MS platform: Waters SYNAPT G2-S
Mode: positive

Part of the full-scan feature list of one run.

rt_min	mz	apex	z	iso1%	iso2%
2.44	173.079	1.1e3	-	-	-
2.44	164.969	1.9e2	-	-	-
2.46	172.992	3.1e2	-	-	-
2.46	189.044	2.6e2	-	-	-
2.46	278.834	1.8e2	-	-	-
2.46	223.943	1.6e2	-	-	-
2.48	174.972	3.8e2	-	-	-
2.48	270.916	1.8e2	-	-	-
2.48	262.893	1.7e2	-	-	-
2.48	224.917	1.5e2	-	-	-
2.49	327.862	2.1e2	-	-	-
2.49	194.925	2.1e2	-	-	-
2.49	138.964	1.6e2	-	-	-
2.51	230.145	1.9e2	-	-	-
2.51	172.983	1.7e2	-	-	-
2.51	108.959	1.6e2	-	-	-
2.51	203.939	1.6e2	-	-	-
2.51	242.925	1.5e2	-	-	-
2.54	111.011	2.9e2	-	-	-
2.54	188.947	2.8e2	-	-	-
2.54	192.924	1.9e2	-	-	-
2.54	263.901	1.6e2	-	-	-
2.54	258.952	1.6e2	-	-	-
2.56	246.864	3.5e2	-	-	-
2.56	264.869	1.7e2	-	-	-
2.56	285.279	1.7e2	-	-	-
2.57	248.940	1.6e2	-	-	-
2.59	189.000	4.9e2	-	-	-
2.59	133.979	1.9e2	-	-	-
2.61	276.908	2.2e2	-	-	-
2.61	206.918	1.8e2	-	-	-
2.61	202.873	1.5e2	-	-	-
2.62	198.915	2.2e2	-	-	-
2.62	288.923	1.8e2	-	-	-
2.62	199.022	1.7e2	-	-	-
2.62	216.940	1.6e2	-	-	-
2.62	264.914	1.5e2	-	-	-
2.64	197.921	3.0e2	-	-	-
2.66	281.099	3.1e2	-	-	-
2.66	184.940	2.0e2	-	-	-
2.69	273.887	2.0e2	-	-	-
2.69	282.223	1.7e2	-	-	-
2.69	216.970	1.6e2	-	-	-
2.69	286.890	1.6e2	-	-	-
2.69	213.920	1.5e2	-	-	-
2.69	298.881	1.5e2	-	-	-
2.70	211.937	2.0e2	-	-	-
2.70	246.921	1.8e2	-	-	-
2.70	223.063	1.6e2	-	-	-
2.72	140.967	2.1e2	-	-	-
2.72	202.964	1.8e2	-	-	-
2.72	234.952	1.8e2	-	-	-
2.74	175.131	1.5e2	-	-	-
2.75	170.978	7.1e2	-	-	-
2.75	200.951	5.5e2	-	-	-
2.75	232.911	1.8e2	-	-	-
2.77	152.980	2.6e2	-	-	-
2.79	271.263	5.0e2	-	-	-
2.79	154.941	2.7e2	-	-	-
2.79	258.899	1.8e2	-	-	-
2.79	172.942	1.5e2	-	-	-
2.80	190.943	2.4e2	-	-	-
2.80	261.891	1.8e2	-	-	-
2.80	151.922	1.7e2	-	-	-
2.83	189.988	1.6e2	-	-	-
2.83	220.180	1.6e2	-	-	-
2.83	136.986	1.6e2	-	-	-
2.85	201.889	1.8e2	-	-	-
2.85	216.981	1.6e2	-	-	-
2.85	179.914	1.6e2	-	-	-
2.85	176.914	1.5e2	-	-	-
2.87	194.941	2.9e2	-	-	-
2.87	188.923	2.0e2	-	-	-
2.87	186.966	1.8e2	-	-	-
2.87	264.897	1.8e2	-	-	-
2.87	280.905	1.6e2	-	-	-
2.87	179.909	1.6e2	-	-	-
2.88	244.936	2.0e2	-	-	-
2.90	245.078	1.9e2	-	-	-
2.90	264.913	1.8e2	-	-	-
2.90	173.005	1.6e2	-	-	-
2.92	259.911	2.1e2	-	-	-
2.92	257.247	1.6e2	-	-	-
2.92	247.891	1.5e2	-	-	-
2.92	235.168	1.5e2	-	-	-
2.93	146.997	4.0e2	-	-	-
2.93	180.975	2.6e2	-	-	-
2.93	260.920	1.6e2	-	-	-
2.95	190.964	1.9e2	-	-	-
2.95	262.867	1.7e2	-	-	-
2.95	119.087	1.7e2	-	-	-
2.95	184.979	1.6e2	-	-	-
2.98	250.961	2.7e2	-	-	-
2.98	270.918	1.9e2	-	-	-
3.00	272.881	2.1e2	-	-	-
3.00	198.914	1.8e2	-	-	-
3.00	190.939	1.8e2	-	-	-
3.01	172.985	2.0e2	-	-	-
3.01	223.908	1.9e2	-	-	-
3.01	232.927	1.6e2	-	-	-
3.01	216.099	1.6e2	-	-	-
3.03	240.887	2.2e2	-	-	-
3.05	244.934	2.0e2	-	-	-
3.05	165.007	1.7e2	-	-	-
3.05	182.980	1.6e2	-	-	-
3.08	281.050	3.4e2	-	-	-
3.08	250.963	2.9e2	-	-	-
3.08	282.221	2.2e2	-	-	-
3.08	144.959	2.1e2	-	-	-
3.08	242.926	1.8e2	-	-	-
3.08	179.917	1.7e2	-	-	-
3.10	232.957	1.8e2	-	-	-
3.13	195.947	2.0e2	-	-	-
3.13	277.880	1.5e2	-	-	-
3.14	190.996	3.1e2	-	-	-
3.14	136.922	2.2e2	-	-	-
3.14	133.979	1.6e2	-	-	-
3.14	211.940	1.5e2	-	-	-
3.16	262.861	2.0e2	-	-	-
3.16	179.909	1.7e2	-	-	-
3.16	278.835	1.7e2	-	-	-
3.16	274.913	1.6e2	-	-	-
3.16	290.891	1.5e2	-	-	-
3.16	232.909	1.5e2	-	-	-
3.18	206.919	2.9e2	-	-	-
3.18	228.946	2.6e2	-	-	-
3.18	154.995	1.7e2	-	-	-
3.19	208.914	1.8e2	-	-	-
3.21	267.896	1.8e2	-	-	-
3.21	196.955	1.6e2	-	-	-
3.23	247.892	1.7e2	-	-	-
3.24	248.967	4.2e2	-	-	-
3.27	258.150	1.6e2	-	-	-
3.27	268.920	1.5e2	-	-	-
3.29	189.940	2.2e2	-	-	-
3.29	116.965	2.1e2	-	-	-
3.29	234.952	1.9e2	-	-	-
3.31	281.051	2.7e2	-	-	-
3.31	264.871	2.4e2	-	-	-
3.31	212.950	2.0e2	-	-	-
3.31	284.894	1.7e2	-	-	-
3.32	185.030	2.3e2	-	-	-
3.32	220.935	1.9e2	-	-	-
3.32	258.899	1.8e2	-	-	-
3.34	179.126	4.6e2	-	-	-
3.34	224.128	4.4e2	-	-	-
3.34	202.895	2.4e2	-	-	-
3.34	431.241	1.7e2	-	-	-
3.34	221.162	1.6e2	-	-	-
3.34	174.932	1.6e2	-	-	-
3.37	158.041	3.2e2	-	-	-
3.37	154.944	2.7e2	-	-	-
3.37	188.948	2.2e2	-	-	-
3.37	274.898	1.9e2	-	-	-
3.37	256.900	1.5e2	-	-	-
3.39	157.046	2.6e2	-	-	-
3.39	203.051	2.6e2	-	-	-
3.39	179.917	2.1e2	-	-	-
3.39	232.928	1.8e2	-	-	-
3.39	197.923	1.6e2	-	-	-
3.42	253.881	1.7e2	-	-	-
3.44	198.958	5.0e2	-	-	-
3.44	259.909	3.2e2	-	-	-
3.44	119.049	1.6e2	-	-	-
3.44	258.894	1.6e2	-	-	-
3.44	210.951	1.6e2	-	-	-
3.44	264.909	1.5e2	-	-	-
3.44	204.892	1.5e2	-	-	-
3.44	134.920	1.5e2	-	-	-
3.45	188.938	1.5e2	-	-	-
3.47	190.962	1.6e2	-	-	-
3.47	156.975	1.6e2	-	-	-
3.47	196.959	1.6e2	-	-	-
3.50	198.919	2.5e2	-	-	-
3.50	274.893	1.7e2	-	-	-
3.50	201.889	1.6e2	-	-	-
3.52	254.870	1.6e2	-	-	-
3.54	391.285	1.8e2	-	-	-
3.54	190.938	1.5e2	-	-	-
3.57	194.941	2.6e2	-	-	-
3.57	190.943	1.7e2	-	-	-
3.58	178.123	3.3e3	-	-	-
3.58	199.007	1.9e2	-	-	-
3.58	180.961	1.8e2	-	-	-
3.58	194.956	1.6e2	-	-	-
3.60	203.938	2.7e2	-	-	-
3.60	174.935	2.5e2	-	-	-
3.62	184.930	3.5e2	-	-	-
3.62	205.932	2.6e2	-	-	-
3.62	201.864	1.8e2	-	-	-
3.62	195.912	1.7e2	-	-	-
3.63	130.982	2.9e2	-	-	-
3.63	258.951	2.2e2	-	-	-
3.63	263.899	2.1e2	-	-	-
3.63	276.907	1.8e2	-	-	-
3.63	184.956	1.5e2	-	-	-
3.65	281.100	2.1e2	-	-	-
3.65	204.948	1.6e2	-	-	-
3.67	277.880	1.7e2	-	-	-
3.67	175.131	1.6e2	-	-	-
